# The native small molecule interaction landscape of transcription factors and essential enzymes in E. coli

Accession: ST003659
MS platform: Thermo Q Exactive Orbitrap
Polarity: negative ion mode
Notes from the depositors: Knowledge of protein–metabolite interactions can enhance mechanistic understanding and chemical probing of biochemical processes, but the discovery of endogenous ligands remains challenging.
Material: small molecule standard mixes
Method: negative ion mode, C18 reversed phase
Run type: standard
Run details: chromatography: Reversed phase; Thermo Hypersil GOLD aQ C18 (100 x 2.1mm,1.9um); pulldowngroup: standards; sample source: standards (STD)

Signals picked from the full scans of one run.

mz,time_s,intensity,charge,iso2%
153.018,24,1.0e6,1,-
164.926,24,3.4e5,-,-
204.033,24,2.9e5,1,-
266.890,24,2.3e5,-,-
294.885,24,2.0e5,-,-
238.895,24,1.5e5,-,-
230.982,24,1.4e5,-,-
166.923,24,1.2e5,-,-
185.986,25,3.9e5,-,-
228.966,25,2.4e5,1,-
172.006,26,2.3e7,1,5
255.960,26,4.8e5,-,-
301.965,26,2.8e5,1,-
662.102,26,2.3e5,1,-
540.053,26,1.9e5,-,-
173.006,26,1.7e5,-,-
385.918,26,1.6e5,-,-
431.923,26,1.4e5,-,-
380.878,26,1.4e5,-,-
358.925,26,1.3e5,-,-
174.955,27,7.7e6,1,1
304.914,27,5.3e6,1,-
276.919,27,3.9e6,1,8
288.936,27,1.9e6,1,20
260.941,27,1.5e6,1,20
158.978,27,1.1e6,1,-
406.877,27,1.1e6,1,12
434.871,27,1.1e6,1,-
390.899,27,9.2e5,1,23
418.894,27,8.1e5,1,20
229.002,27,6.8e5,1,-
438.849,27,6.6e5,1,5
378.882,27,4.1e5,-,-
338.919,27,4.0e5,1,19
422.871,27,3.7e5,1,21
404.861,27,2.9e5,-,-
358.961,27,2.6e5,-,-
354.896,27,2.3e5,-,-
308.906,27,2.2e5,-,-
272.959,27,2.2e5,1,49
